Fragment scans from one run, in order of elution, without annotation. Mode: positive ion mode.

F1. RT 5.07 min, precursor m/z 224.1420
58.0630  4% / 60.0793  5% / 79.0555  7% / 93.0704  31% / 94.0726  7% / 97.9677  7% / 101.9500  20% / 121.0651  31% / 141.9608  5% / 142.9768  4% / 165.0550  100% / 166.0605  9%

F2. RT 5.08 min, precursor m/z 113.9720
58.0650  100% / 58.0883  61% / 59.0736  55% / 72.9383  38% / 77.0389  49% / 107.1265  53% / 113.9690  100%

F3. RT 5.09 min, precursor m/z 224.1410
79.0546  5% / 93.0704  24% / 97.9681  7% / 101.9504  23% / 119.0494  4% / 121.0650  28% / 165.0554  100% / 166.0578  8%

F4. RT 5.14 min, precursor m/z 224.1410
79.0533  10% / 93.0701  45% / 101.9500  29% / 119.0502  7% / 121.0655  28% / 122.0679  4% / 137.9639  6% / 141.9612  4% / 165.0557  100% / 166.0569  11%

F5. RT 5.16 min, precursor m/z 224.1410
60.0803  4% / 79.0545  7% / 93.0700  41% / 101.9506  25% / 121.0666  29% / 165.0550  100% / 166.0582  10%

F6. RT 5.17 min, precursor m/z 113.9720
51.0197  16% / 58.0660  62% / 59.0672  28% / 59.9865  9% / 71.9539  20% / 72.0809  20% / 72.9391  13% / 77.0385  100% / 85.0697  11% / 87.0259  23% / 90.0048  15%

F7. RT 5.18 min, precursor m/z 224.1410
58.0639  5% / 79.0545  14% / 93.0712  25% / 97.9699  8% / 101.9507  19% / 121.0651  34% / 165.0553  100% / 166.0594  7% / 187.1324  20%

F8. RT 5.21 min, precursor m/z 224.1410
58.0651  7% / 93.0708  42% / 97.9693  8% / 101.9497  36% / 119.0520  6% / 121.0666  29% / 142.9763  8% / 165.0556  100% / 166.0562  4% / 169.1202  8% / 182.1245  6% / 186.1319  10% / 187.1310  85%

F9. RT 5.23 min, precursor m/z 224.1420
60.0826  4% / 79.0553  7% / 93.0710  26% / 94.0747  5% / 97.9683  4% / 101.9506  22% / 121.0647  30% / 165.0558  100% / 166.0601  9% / 187.1298  12%

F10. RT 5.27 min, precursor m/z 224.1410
79.0539  8% / 93.0707  28% / 97.9696  8% / 101.9505  25% / 121.0657  32% / 138.9695  4% / 165.0551  100% / 166.0593  7%

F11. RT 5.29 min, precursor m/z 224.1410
79.0521  5% / 93.0698  27% / 94.0732  5% / 97.9686  5% / 101.9505  21% / 121.0664  25% / 122.0689  5% / 165.0552  100% / 166.0586  12%

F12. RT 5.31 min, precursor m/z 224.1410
79.0541  5% / 93.0699  31% / 97.9697  7% / 101.9510  20% / 121.0654  25% / 165.0547  100% / 166.0609  7%

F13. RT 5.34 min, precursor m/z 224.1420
79.0539  8% / 91.0531  6% / 93.0707  34% / 94.0743  5% / 101.9506  30% / 119.0478  4% / 121.0650  32% / 165.0559  100% / 166.0590  12%

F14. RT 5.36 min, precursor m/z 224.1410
79.0536  9% / 93.0706  38% / 101.9503  31% / 121.0658  34% / 122.0681  5% / 165.0549  100% / 166.0569  10%

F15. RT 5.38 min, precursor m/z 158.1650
102.0922  100% / 103.0879  4%

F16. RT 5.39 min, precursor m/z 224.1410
60.0805  5% / 79.0558  9% / 93.0698  41% / 97.9698  5% / 101.9499  32% / 119.0502  6% / 121.0650  37% / 165.0554  100% / 166.0608  11% / 207.0302  12%

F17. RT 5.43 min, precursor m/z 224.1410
58.0659  6% / 91.0546  5% / 93.0702  40% / 97.9705  6% / 101.9503  18% / 121.0656  25% / 122.0683  6% / 141.9366  5% / 142.9785  7% / 165.0556  100% / 166.0587  9% / 207.0309  9%

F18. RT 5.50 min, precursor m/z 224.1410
60.0810  5% / 79.0564  8% / 93.0703  36% / 99.9712  5% / 101.9505  29% / 121.0651  33% / 142.9767  6% / 165.0555  100% / 166.0611  11%

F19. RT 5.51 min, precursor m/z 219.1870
118.9187  5% / 119.0515  19% / 135.0439  5% / 136.9312  23% / 161.1306  8% / 163.0394  12% / 178.1242  21% / 178.1344  4% / 203.1441  100% / 204.1448  16% / 205.0427  4%

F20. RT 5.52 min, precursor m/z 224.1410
79.0540  9% / 83.0866  7% / 93.0707  37% / 100.1128  75% / 101.9513  27% / 121.0653  32% / 142.9760  6% / 143.1187  24% / 165.0557  100% / 166.0615  12%

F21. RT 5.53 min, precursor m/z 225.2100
83.0860  13% / 93.0700  8% / 100.1129  100% / 101.1159  8% / 101.9502  8% / 121.0649  6% / 143.1184  32% / 165.0545  22% / 166.0592  5%

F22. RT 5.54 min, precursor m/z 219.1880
118.9226  11% / 119.0499  19% / 121.1019  6% / 123.0816  6% / 135.0500  6% / 136.9330  30% / 161.1307  5% / 163.0380  13% / 164.0396  7% / 178.1213  23% / 179.1227  7% / 185.1303  6% / 203.1446  100% / 204.1482  20%

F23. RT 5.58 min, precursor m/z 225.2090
83.0863  10% / 93.0711  16% / 100.1127  100% / 101.1158  5% / 101.9505  22% / 121.0653  19% / 143.1190  44% / 165.0554  67% / 166.0598  7%

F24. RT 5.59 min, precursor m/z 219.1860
58.0643  12% / 92.0477  16% / 96.0259  11% / 97.9335  12% / 101.9514  12% / 118.0439  13% / 119.0474  100% / 121.0352  23% / 126.0311  12% / 133.0331  9% / 135.0456  14% / 135.0881  12% / 136.9263  46% / 136.9366  33% / 139.0092  31% / 144.0429  10% / 149.0257  12% / 152.0227  13% / 163.0387  61% / 168.0225  12% / 177.0601  11% / 178.1253  73% / 183.0872  13% / 203.1438  86% / 204.1457  18% / 205.9333  14% / 207.0351  12% / 215.8270  9%

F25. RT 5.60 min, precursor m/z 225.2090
79.0550  14% / 83.0865  10% / 93.0711  34% / 100.1125  80% / 101.1172  11% / 101.9506  44% / 119.0455  9% / 121.0647  28% / 139.0376  4% / 142.9769  6% / 143.1193  24% / 165.0549  100% / 166.0599  11% / 167.0562  6%

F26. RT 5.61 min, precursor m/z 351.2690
67.0530  7% / 81.0691  9% / 93.0696  7% / 95.0481  9% / 98.1011  13% / 103.0743  7% / 107.0884  10% / 109.1052  13% / 123.1213  7% / 133.1004  15% / 147.1106  10% / 147.1208  16% / 149.1335  8% / 151.1136  8% / 159.1168  9% / 161.1348  14% / 163.1482  10% / 173.0112  8% / 173.1316  10% / 179.1452  7% / 185.1150  7% / 185.1378  8% / 215.1778  8% / 217.1934  6% / 231.2090  7% / 241.1956  11% / 259.2058  100% / 277.2167  14%

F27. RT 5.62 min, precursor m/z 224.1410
79.0546  10% / 83.0855  5% / 93.0711  34% / 100.1119  30% / 101.9497  26% / 119.0497  8% / 121.0650  31% / 122.0674  4% / 143.1194  11% / 165.0554  100% / 166.0575  12%

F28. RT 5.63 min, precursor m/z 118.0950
58.0639  40% / 59.0704  75% / 60.0804  26% / 74.0950  10% / 77.0385  100% / 78.0422  15% / 79.0221  11% / 81.0795  10% / 91.0548  66% / 93.0661  16% / 99.9134  20% / 106.0709  17%

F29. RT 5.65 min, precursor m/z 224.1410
58.0645  4% / 79.0549  8% / 83.0867  5% / 93.0703  31% / 100.1116  12% / 101.9502  18% / 121.0663  33% / 143.1174  4% / 165.0556  100% / 166.0594  11%

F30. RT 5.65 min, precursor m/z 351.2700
93.0687  9% / 95.0854  9% / 103.0611  9% / 103.0761  10% / 107.0878  18% / 121.1007  17% / 133.1006  17% / 135.1178  22% / 136.1195  7% / 147.1167  10% / 147.1267  7% / 149.1336  12% / 159.1191  22% / 161.1323  27% / 163.1439  16% / 173.1302  7% / 175.1475  14% / 187.1495  10% / 217.1897  6% / 231.2091  11% / 241.1942  41% / 241.2132  6% / 242.1993  15% / 252.1211  7% / 259.2072  100% / 260.2100  24% / 277.2231  6% / 309.2050  15%

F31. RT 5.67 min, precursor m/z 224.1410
60.0801  4% / 79.0551  11% / 93.0700  39% / 100.1127  30% / 101.9499  30% / 119.0511  7% / 121.0655  31% / 143.1208  7% / 165.0544  100% / 166.0582  8%

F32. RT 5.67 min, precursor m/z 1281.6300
269.1926  6% / 405.3120  6% / 453.3397  6% / 479.3571  8% / 507.3834  8% / 537.3566  10% / 579.4193  7% / 625.1589  100% / 626.1602  29% / 679.4161  53% / 680.4287  37% / 832.8273  6%

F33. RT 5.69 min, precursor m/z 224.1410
58.0657  5% / 79.0549  6% / 93.0702  32% / 100.1121  21% / 101.9499  23% / 121.0657  31% / 142.9813  4% / 143.1155  4% / 165.0555  100% / 166.0591  14%

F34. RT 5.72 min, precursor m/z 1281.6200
177.0364  38% / 295.1049  26% / 296.1061  26% / 307.0928  23% / 322.0899  23% / 323.1858  22% / 339.0964  39% / 389.3113  24% / 418.3167  35% / 419.3511  30% / 430.2495  25% / 435.3181  25% / 437.3352  31% / 439.3671  25% / 449.3451  32% / 453.3317  100% / 454.3493  25% / 471.3314  29% / 471.3565  32% / 472.3680  31% / 495.3574  85% / 532.3642  26% / 541.3610  25% / 679.4291  36% / 701.4026  34% / 899.0491  31% / 1100.4889  24% / 1175.0876  25%

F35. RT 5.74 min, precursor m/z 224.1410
79.0546  8% / 93.0704  32% / 100.1122  11% / 101.9495  22% / 119.0519  5% / 121.0646  29% / 143.1185  4% / 165.0553  100% / 166.0597  5%

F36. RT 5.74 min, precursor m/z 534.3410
93.0747  4% / 104.1085  41% / 105.1105  15% / 149.1374  4% / 159.1164  6% / 183.9945  4% / 184.0736  100% / 189.1690  4% / 211.1459  7% / 243.2269  4% / 269.2316  6% / 298.1667  5% / 303.1618  6% / 384.2122  4% / 390.2039  7% / 424.4105  4% / 437.3302  10% / 442.1936  6% / 465.2237  5% / 500.3153  9% / 501.3706  6% / 516.2969  9% / 517.3182  15% / 518.3245  80% / 519.3378  9% / 519.3820  6% / 520.3503  15%

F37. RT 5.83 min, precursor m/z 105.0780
64.0167  23% / 65.0394  12% / 66.0315  10% / 67.0524  7% / 70.0663  14% / 77.0382  22% / 79.0554  100% / 80.0561  19% / 94.9609  9%

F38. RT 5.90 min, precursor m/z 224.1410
79.0538  6% / 93.0703  33% / 97.9712  4% / 100.1129  8% / 101.9494  27% / 121.0658  33% / 165.0556  100% / 166.0575  13%

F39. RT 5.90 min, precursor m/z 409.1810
153.0249  50% / 155.1402  43% / 171.0066  53% / 179.1046  44% / 220.0452  47% / 239.9881  59% / 245.0608  45% / 266.1207  72% / 294.9014  38% / 327.0792  80% / 327.2304  42% / 347.1459  45% / 371.2059  100% / 403.3934  63%

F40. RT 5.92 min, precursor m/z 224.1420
79.0549  10% / 93.0703  26% / 100.1119  6% / 101.9509  19% / 121.0655  29% / 165.0558  100% / 166.0581  10%

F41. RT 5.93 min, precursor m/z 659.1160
149.1371  8% / 177.0933  9% / 197.1349  13% / 207.0998  46% / 211.1459  11% / 269.1348  20% / 283.1517  100% / 329.1983  7% / 335.0282  12% / 335.0624  15% / 345.1773  7% / 359.1961  12% / 359.2143  8% / 365.9258  9% / 377.0365  9% / 377.0532  11% / 411.0798  8% / 419.3299  35% / 420.3363  37% / 421.3309  11% / 437.3485  17% / 438.3450  21% / 453.3352  7% / 538.3859  9% / 569.0956  11% / 575.9670  7% / 640.4276  7% / 643.1489  7%

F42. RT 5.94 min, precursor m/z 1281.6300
187.1497  8% / 229.1541  13% / 339.0845  7% / 419.3321  13% / 437.3404  9% / 559.3767  7% / 585.3942  7% / 625.1598  100% / 626.1571  16% / 679.4127  74% / 679.4573  9% / 680.4150  26% / 680.4443  9% / 862.7501  7% / 1269.5363  7%

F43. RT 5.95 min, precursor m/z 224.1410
58.0652  5% / 79.0544  11% / 93.0704  35% / 100.1141  6% / 101.9510  27% / 119.0520  5% / 121.0649  35% / 165.0552  100% / 166.0574  12%

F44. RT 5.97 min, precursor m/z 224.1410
79.0558  10% / 91.0547  5% / 93.0706  39% / 100.1142  8% / 101.9512  27% / 119.0475  9% / 121.0659  33% / 165.0557  100% / 166.0593  9%

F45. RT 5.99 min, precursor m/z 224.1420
79.0552  5% / 93.0703  35% / 94.0729  4% / 101.9506  22% / 121.0655  24% / 165.0552  100% / 166.0598  7%

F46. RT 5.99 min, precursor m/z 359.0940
328.0585  48% / 329.0331  5% / 329.0613  8% / 344.0542  100% / 345.0545  17% / 346.0458  6%

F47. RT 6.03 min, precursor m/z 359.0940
83.0926  27% / 112.0468  18% / 151.0357  23% / 153.0936  17% / 186.9539  20% / 186.9756  23% / 191.0648  17% / 192.0689  18% / 204.0920  17% / 229.0226  16% / 229.1992  30% / 237.1561  24% / 255.0834  15% / 256.2665  29% / 279.0069  28% / 315.0548  17% / 317.1690  41% / 318.1748  15% / 328.0609  58% / 343.0298  15% / 344.0489  100% / 344.0673  24% / 346.0549  16%

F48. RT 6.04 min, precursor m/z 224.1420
79.0562  8% / 91.0540  6% / 93.0701  35% / 100.1112  6% / 101.9503  23% / 119.0480  6% / 121.0650  33% / 165.0554  100% / 166.0588  10%

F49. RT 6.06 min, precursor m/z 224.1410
58.0631  5% / 60.0800  4% / 79.0544  8% / 93.0699  26% / 100.1122  10% / 101.9491  21% / 121.0649  26% / 142.9763  5% / 143.1173  4% / 165.0548  100% / 166.0595  16%

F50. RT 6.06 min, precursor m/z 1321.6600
85.0268  24% / 131.0485  42% / 133.0471  11% / 147.0665  26% / 163.0589  28% / 201.1286  20% / 273.0605  12% / 279.1050  17% / 305.0887  12% / 309.0831  13% / 309.1188  21% / 339.0930  38% / 401.3165  31% / 407.3250  15% / 419.3291  77% / 420.3327  19% / 437.3362  38% / 479.3498  21% / 497.3572  16% / 537.3740  72% / 538.3705  22% / 538.3926  12% / 555.3819  100% / 556.3901  26% / 567.3770  16% / 627.4018  17% / 732.4163  18% / 893.4596  12%

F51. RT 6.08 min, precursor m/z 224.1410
79.0536  8% / 93.0700  31% / 94.0749  5% / 100.1127  6% / 101.9506  26% / 121.0643  26% / 165.0555  100% / 166.0591  12%

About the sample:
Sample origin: Camellia sinensis
Material: green tea
Title: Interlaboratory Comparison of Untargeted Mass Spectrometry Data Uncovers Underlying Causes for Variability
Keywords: natural products, green tea, comparison
Accession: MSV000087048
